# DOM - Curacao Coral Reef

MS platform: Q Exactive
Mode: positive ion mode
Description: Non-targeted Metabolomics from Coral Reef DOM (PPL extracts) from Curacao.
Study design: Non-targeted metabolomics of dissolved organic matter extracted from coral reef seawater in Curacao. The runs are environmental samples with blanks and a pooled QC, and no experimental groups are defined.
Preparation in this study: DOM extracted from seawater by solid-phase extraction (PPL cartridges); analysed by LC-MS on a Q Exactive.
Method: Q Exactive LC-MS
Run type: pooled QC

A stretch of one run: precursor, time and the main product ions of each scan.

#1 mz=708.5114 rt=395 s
327.079=126
383.141=300
439.203=577
495.266=999
551.328=553
607.391=674
663.454=481

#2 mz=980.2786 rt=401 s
91.057=373
149.045=167
167.055=439
225.043=326
239.095=426
285.010=228
299.062=999
355.069=308
359.029=466
429.088=190

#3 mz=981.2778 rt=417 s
91.057=504
167.055=494
225.043=397
239.095=483
285.010=244
299.062=999
300.062=459
355.069=270
359.028=389
360.028=240

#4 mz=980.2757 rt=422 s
91.057=486
149.045=212
167.055=413
225.043=367
239.095=480
285.009=254
299.062=999
355.070=373
359.028=581
429.089=252

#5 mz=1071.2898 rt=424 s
91.057=198
167.055=119
181.070=113
225.042=132
237.079=999
238.079=251
239.095=179
299.062=217
355.070=259
359.026=91

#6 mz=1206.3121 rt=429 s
91.057=963
167.055=286
225.042=243
285.009=710
286.010=265
299.061=674
355.070=999
356.069=355
359.028=712
361.029=283

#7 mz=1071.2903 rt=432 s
91.057=175
167.056=140
225.043=139
237.079=999
238.080=300
239.095=221
299.062=322
355.071=259
356.070=126
359.029=108

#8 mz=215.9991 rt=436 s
87.977=999
173.989=660

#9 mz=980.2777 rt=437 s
91.057=505
149.045=224
167.055=433
225.043=386
239.095=577
285.010=254
299.062=999
355.070=421
359.028=622
429.088=231

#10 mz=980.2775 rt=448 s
91.057=458
149.045=229
167.055=434
225.043=397
239.095=513
285.009=230
299.062=999
355.070=352
359.028=567
429.089=249

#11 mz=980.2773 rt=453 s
91.057=454
149.045=212
167.055=421
225.043=337
239.095=484
285.010=215
299.062=999
355.070=373
359.028=564
429.088=232

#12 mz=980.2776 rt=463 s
91.057=446
149.045=198
167.055=406
225.043=343
239.095=499
285.010=216
299.062=999
355.070=353
359.028=506
429.088=218

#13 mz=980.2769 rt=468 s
91.057=454
149.045=202
167.055=463
225.043=392
239.095=542
285.009=239
299.062=999
355.070=351
359.028=572
429.089=218

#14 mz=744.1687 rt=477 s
91.057=698
167.056=420
225.043=278
239.095=519
285.009=418
299.062=523
355.071=546
400.984=250
418.995=999
489.056=424

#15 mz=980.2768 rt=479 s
91.057=470
149.045=187
167.055=453
225.043=361
239.095=499
285.010=221
299.061=999
355.070=392
359.029=532
429.089=243

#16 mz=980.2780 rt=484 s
91.057=456
149.045=193
167.055=395
225.043=357
239.095=528
285.009=212
299.061=999
355.069=348
359.028=540
429.090=243

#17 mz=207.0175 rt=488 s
115.964=999
116.972=56
133.974=221
148.087=31
156.991=58
165.114=44
165.991=77
184.001=124
190.097=27
